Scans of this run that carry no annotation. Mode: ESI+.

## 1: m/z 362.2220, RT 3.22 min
89.059:74 102.067:49 133.085:100 134.090:20 146.095:20 155.098:34 163.072:28 177.113:43 199.124:23 221.140:33

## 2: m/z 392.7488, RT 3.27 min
89.059:70 102.068:51 133.086:100 155.099:48 177.111:67 199.126:47 221.141:64 243.150:38 384.239:51 384.737:27

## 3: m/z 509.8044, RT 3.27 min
89.060:88 97.064:42 133.086:100 175.095:41 177.111:41 181.053:41 239.150:39 243.120:43 501.288:52 502.301:80

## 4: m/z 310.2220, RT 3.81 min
85.102:100 95.084:82 99.081:58 103.074:56 116.017:87 147.101:68 221.175:64 235.151:60 265.054:59 308.228:94

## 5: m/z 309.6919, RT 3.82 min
99.079:55 103.075:100 116.019:84 147.100:86 162.020:54 163.148:70 167.105:63 209.183:63 219.835:58 309.688:84

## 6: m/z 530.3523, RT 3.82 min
86.064:8 87.048:9 89.060:14 103.074:32 133.083:8 147.101:15 455.314:9 510.756:9 513.338:8 530.352:100

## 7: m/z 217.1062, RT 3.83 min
111.042:22 113.060:24 131.086:24 155.071:32 157.087:37 173.079:23 175.179:28 181.090:26 181.120:17 217.104:100

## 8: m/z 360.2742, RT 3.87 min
111.077:14 156.123:14 163.075:32 243.218:12 288.689:13 307.189:25 325.202:15 355.272:14 358.238:20 360.274:100

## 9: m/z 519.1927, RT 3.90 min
129.143:15 146.088:19 161.118:14 177.112:17 189.048:15 255.218:17 363.885:14 475.239:15 498.485:17 519.190:100

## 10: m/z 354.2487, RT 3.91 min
81.071:21 95.090:21 103.074:100 103.129:22 147.099:43 148.100:23 157.086:25 279.180:24 324.917:21 354.249:71

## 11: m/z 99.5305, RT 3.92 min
90.525:100 97.005:32 99.529:38

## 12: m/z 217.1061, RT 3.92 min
91.054:44 101.056:26 119.058:25 149.990:24 155.014:42 155.066:25 173.077:32 200.074:100 215.028:22 217.107:66

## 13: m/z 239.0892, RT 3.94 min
97.945:3 107.070:26 168.090:24 173.101:3 219.272:3 221.149:12 234.131:21 239.091:100

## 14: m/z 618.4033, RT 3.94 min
89.059:39 147.099:35 171.073:35 173.114:35 184.101:36 334.188:36 431.151:37 446.862:40 485.666:41 618.404:100

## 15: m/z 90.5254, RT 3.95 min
79.017:44 88.021:100 88.812:27

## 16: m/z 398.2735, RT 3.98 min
103.075:24 115.072:7 129.088:8 147.103:31 191.128:13 235.163:8 247.093:9 253.164:7 339.079:7 398.273:100

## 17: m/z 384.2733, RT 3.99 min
94.030:32 169.117:41 183.102:33 207.075:34 208.060:39 280.081:31 319.127:36 323.096:35 382.256:43 384.274:100

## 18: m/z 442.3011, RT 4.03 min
103.074:49 146.911:10 147.102:27 161.117:10 177.129:10 199.092:10 209.139:12 245.069:11 345.914:11 442.304:100

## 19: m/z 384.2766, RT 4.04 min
161.130:88 167.105:95 199.190:87 247.171:85 278.894:91 344.935:100 349.242:88 356.937:89 360.053:84 382.268:97

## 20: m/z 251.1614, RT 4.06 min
175.134:44 192.941:56 197.812:26 233.150:10 235.160:31 251.160:100

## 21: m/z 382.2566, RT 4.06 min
85.031:38 104.112:48 133.090:38 147.087:44 195.104:45 249.075:38 310.872:39 315.120:48 336.955:37 382.255:100

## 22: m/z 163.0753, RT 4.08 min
84.956:37 93.033:36 105.030:34 105.050:36 125.986:32 130.838:29 133.062:34 137.914:33 149.834:39 163.073:100

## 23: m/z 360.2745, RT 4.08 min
97.107:24 163.076:100 164.076:37 171.112:29 181.157:26 222.036:30 285.149:33 299.203:37 310.255:29 360.276:100

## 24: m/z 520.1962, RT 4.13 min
89.067:71 109.065:60 121.105:65 253.107:66 258.979:74 271.209:55 325.152:54 508.005:100 517.485:54 520.197:61

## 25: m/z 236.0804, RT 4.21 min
111.086:6 150.063:6 155.072:18 156.072:7 159.033:6 173.062:7 181.050:6 205.755:6 214.083:6 236.082:100

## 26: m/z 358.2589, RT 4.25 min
95.085:17 105.031:8 137.135:23 155.142:11 163.078:20 164.073:8 264.081:8 295.160:8 336.281:9 358.259:100

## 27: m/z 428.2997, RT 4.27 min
99.080:10 107.088:6 109.102:9 119.086:5 123.078:5 127.113:5 145.048:10 162.121:5 225.182:6 428.301:100

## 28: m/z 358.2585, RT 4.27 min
105.034:19 155.141:11 163.071:45 164.081:14 213.065:15 237.106:12 299.196:13 310.220:12 325.243:12 358.259:100

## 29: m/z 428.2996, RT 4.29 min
83.097:20 99.044:42 99.084:42 100.081:25 127.111:20 141.124:27 145.048:32 227.169:22 250.134:28 428.300:100

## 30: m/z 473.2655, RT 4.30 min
96.089:49 119.081:66 175.097:41 175.147:45 233.192:40 259.203:47 398.353:52 442.326:50 471.163:46 473.271:100

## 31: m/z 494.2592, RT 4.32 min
119.084:20 155.072:48 173.082:35 217.109:19 332.895:18 348.095:17 389.179:30 477.234:100 477.313:20 494.258:22

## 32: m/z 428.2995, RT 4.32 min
93.073:44 123.115:39 192.073:37 195.098:38 237.122:36 355.268:45 394.356:41 395.225:39 398.841:47 428.302:100

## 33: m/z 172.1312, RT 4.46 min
109.114:7 114.087:37 123.034:45 137.101:40 148.979:40 154.983:52 155.106:100

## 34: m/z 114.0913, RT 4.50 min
113.024:13 113.964:14 114.091:100 114.123:14

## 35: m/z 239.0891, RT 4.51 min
105.033:19 154.162:27 163.071:66 185.084:14 221.015:29 221.104:32 223.116:72 228.811:4 239.091:100

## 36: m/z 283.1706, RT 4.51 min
107.048:96 139.114:27 147.082:43 265.080:37 265.252:42 275.139:38 283.172:100

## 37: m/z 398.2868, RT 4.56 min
93.068:32 111.134:40 127.077:35 139.147:42 144.101:42 209.188:26 353.958:35 381.219:29 396.254:26 398.288:100

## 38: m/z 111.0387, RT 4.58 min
87.005:100 88.041:21 91.028:81 92.044:96 97.007:67 99.011:94 99.855:37 101.893:21 102.030:57

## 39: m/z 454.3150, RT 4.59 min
134.103:9 145.054:8 161.105:8 215.176:10 251.193:10 357.241:8 385.981:8 407.679:7 452.318:8 454.316:100

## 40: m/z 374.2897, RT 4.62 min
95.086:18 97.105:17 107.044:17 117.107:20 145.052:19 163.148:18 323.267:23 349.235:20 357.200:19 374.291:100

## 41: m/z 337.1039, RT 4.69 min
89.057:92 155.079:8 162.045:100 261.149:59 302.157:84 311.191:44 335.250:77 335.297:75

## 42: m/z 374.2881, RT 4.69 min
85.040:28 129.050:29 137.091:30 144.106:37 145.050:28 180.107:27 239.131:24 280.866:26 310.112:38 374.289:100

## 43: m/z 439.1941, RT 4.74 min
142.938:31 163.145:12 221.107:13 223.131:13 254.936:13 317.029:12 361.243:13 434.667:12 437.291:12 439.193:100

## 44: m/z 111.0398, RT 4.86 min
74.974:67 87.003:38 88.023:59 97.029:67 99.016:100 102.032:53

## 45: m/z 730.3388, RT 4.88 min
217.107:82 219.074:42 302.133:44 339.266:43 477.238:45 498.241:45 651.308:43 713.313:100 714.305:50 730.341:63

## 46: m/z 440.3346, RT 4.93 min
85.031:31 94.030:45 95.032:28 104.135:30 114.089:27 139.117:33 221.113:36 243.215:38 264.126:27 440.334:100

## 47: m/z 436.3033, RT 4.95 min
99.081:13 109.100:14 117.098:15 119.084:15 184.125:14 221.122:19 237.088:12 339.276:14 420.270:15 436.304:100

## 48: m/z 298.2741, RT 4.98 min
85.101:47 114.091:37 187.164:37 240.143:34 247.062:27 250.250:71 262.257:31 280.259:100 283.180:38 283.320:30

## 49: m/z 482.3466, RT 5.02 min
101.062:16 133.103:15 167.089:14 187.148:14 350.186:16 352.885:15 397.877:16 421.673:16 436.912:15 482.347:100

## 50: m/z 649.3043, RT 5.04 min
125.057:32 155.096:37 217.111:29 218.105:28 237.112:28 332.185:33 373.200:32 504.842:44 508.704:31 649.305:100

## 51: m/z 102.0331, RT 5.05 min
76.105:5 79.015:35 88.125:14 97.029:100

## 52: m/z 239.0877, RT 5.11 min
89.061:23 91.977:28 133.101:25 159.010:21 163.072:25 171.086:31 223.169:28 224.177:24 239.089:100

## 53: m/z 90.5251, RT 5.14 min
79.017:100 88.019:42 88.344:14 90.523:58

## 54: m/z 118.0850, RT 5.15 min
83.317:8 100.996:17 118.086:100

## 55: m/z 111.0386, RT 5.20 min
87.004:100 91.095:34 95.022:32 96.011:84 99.014:78 100.030:92 111.035:66

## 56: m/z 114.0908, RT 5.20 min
114.019:16 114.064:28 114.092:100 114.127:26 114.148:12

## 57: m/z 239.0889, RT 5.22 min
89.061:34 125.128:24 163.073:26 164.076:21 165.937:35 181.160:27 198.120:34 211.165:21 223.116:29 239.091:100

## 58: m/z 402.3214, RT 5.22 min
95.092:21 145.050:19 289.061:18 293.226:19 325.286:22 331.207:23 341.936:24 362.105:20 387.177:19 402.320:100

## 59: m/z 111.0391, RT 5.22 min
88.019:60 88.862:50 90.009:47 91.025:53 93.044:49 97.028:100 99.015:17 102.029:54 107.021:34 111.039:54

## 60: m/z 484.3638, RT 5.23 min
117.092:17 123.115:17 147.119:21 161.093:21 212.963:19 281.130:18 281.246:28 295.932:22 359.179:18 484.364:100

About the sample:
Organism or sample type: Homo sapiens
Acquired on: maXis
Sample: material: skin swab, Armpit; time: week 8; treatment: personal products resumed; method: C18 positive ESI, maXis Q-TOF; clinical group: healthy
Study: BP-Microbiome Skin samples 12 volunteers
